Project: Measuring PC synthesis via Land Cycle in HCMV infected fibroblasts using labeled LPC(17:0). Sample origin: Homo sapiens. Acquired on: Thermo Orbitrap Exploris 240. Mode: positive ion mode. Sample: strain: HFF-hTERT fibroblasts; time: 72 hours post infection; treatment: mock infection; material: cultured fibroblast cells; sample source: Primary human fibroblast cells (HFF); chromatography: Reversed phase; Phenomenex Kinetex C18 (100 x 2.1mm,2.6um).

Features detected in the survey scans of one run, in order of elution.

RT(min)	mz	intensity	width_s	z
8.41	1039.6274	1.1e5	10	-
8.41	810.6367	1.1e5	11	-
8.41	872.7318	1.0e5	8	-
8.41	366.3730	9.9e4	13	-
8.41	1033.6099	9.5e4	11	-
8.41	868.5556	8.3e4	6	-
8.41	467.2211	7.2e4	35	-
8.41	881.6574	6.7e4	3	-
8.42	822.5976	3.8e5	7	1
8.42	721.7176	2.7e5	6	-
8.42	643.5824	1.9e5	6	-
8.42	656.6184	1.7e5	5	-
8.42	628.5872	1.4e5	5	-
8.42	890.7433	9.8e4	6	-
8.42	747.7143	8.1e4	6	-
8.42	605.5502	7.7e4	19	-
8.42	610.4099	6.7e4	26	-
8.44	766.6548	1.0e5	10	-
8.44	844.5787	9.6e4	7	-
8.44	560.4791	9.5e4	24	-
8.44	840.5729	7.0e4	19	-
8.45	551.5510	6.4e5	4	1
8.45	652.6710	2.9e5	4	-
8.45	824.6962	1.3e5	6	-
8.45	846.6776	1.2e5	5	-
8.45	355.0699	7.7e4	64	-
8.45	507.3655	7.7e4	27	-
8.46	380.3522	3.4e5	5	-
8.46	638.6554	1.1e5	5	-
8.46	286.3014	8.0e4	11	-
8.48	684.5896	4.9e5	5	1
8.48	621.6006	3.1e5	7	-
8.48	749.7119	1.9e5	4	1
8.48	756.6342	1.7e5	7	1
8.48	791.6353	1.6e5	8	-
8.48	648.6287	1.5e5	3	-
8.49	775.6399	2.9e5	19	-
8.49	861.6805	2.1e5	12	1
8.49	579.5347	1.6e5	5	1
8.49	619.5269	1.1e5	6	-
8.49	429.2402	5.1e4	17	-
8.50	1186.8146	1.6e5	6	1
8.50	762.5271	9.8e4	21	-
8.50	656.5631	7.7e4	3	-
8.50	546.3597	6.5e4	18	-
8.50	889.6480	6.1e4	12	-
8.52	804.5871	4.0e5	7	1
8.52	339.2893	2.7e5	4	-
8.52	1164.8334	2.4e5	3	1
8.52	633.4851	2.1e5	5	1
8.52	596.5976	1.9e5	5	-
8.52	654.6028	1.8e5	5	-
8.52	682.6338	1.7e5	5	1
8.52	740.6567	1.3e5	4	-
8.52	634.6131	1.1e5	4	-
8.52	732.5899	1.0e5	11	-
8.52	916.6774	1.0e5	27	-
8.52	827.5726	8.6e4	7	-
8.52	754.6720	7.3e4	3	-
8.52	595.5296	7.2e4	4	-
8.53	1369.3842	1.7e5	3	1
8.53	776.6426	9.4e4	20	-
8.53	661.5181	8.5e4	4	-
8.54	774.6370	6.6e5	18	-
8.54	773.7288	3.1e5	4	1
8.54	868.6688	2.7e5	14	-
8.54	841.7058	2.6e5	10	-
8.54	850.6306	1.5e5	7	-
8.54	733.7177	1.5e5	4	-
8.54	684.5685	1.3e5	4	-
8.54	694.5905	1.3e5	3	-
8.54	772.7327	7.2e4	3	-
8.54	784.6646	6.2e4	5	-
8.54	826.6579	6.1e4	15	-
8.56	823.6655	4.0e5	12	1
8.56	808.6210	1.6e5	12	-
8.56	610.5940	9.5e4	6	-
8.56	822.6811	9.4e4	14	-
8.56	891.6515	5.8e4	7	-
8.56	462.2657	5.8e4	6	-
8.56	906.2577	5.5e4	10	-
8.56	563.4135	5.2e4	15	-
8.56	721.5571	5.0e4	11	-
8.57	652.6237	8.1e4	7	-
8.57	838.5569	5.0e4	9	-
8.59	666.6394	2.1e5	5	1
8.59	622.6131	1.9e5	5	1
8.59	854.6618	1.6e5	23	-
8.59	788.5434	8.7e4	17	-
8.60	590.5869	2.0e5	5	-
8.60	710.7127	1.5e5	3	-
8.60	618.5456	1.2e5	4	-
8.60	773.6520	1.2e5	4	-
8.60	623.5006	1.1e5	3	-
8.60	608.5975	7.1e4	3	-
8.60	688.6212	6.3e4	3	-
8.61	913.8164	4.7e5	4	1
8.61	849.6807	2.6e5	13	1
8.61	850.6521	2.4e5	4	1
8.61	609.5925	2.1e5	4	-
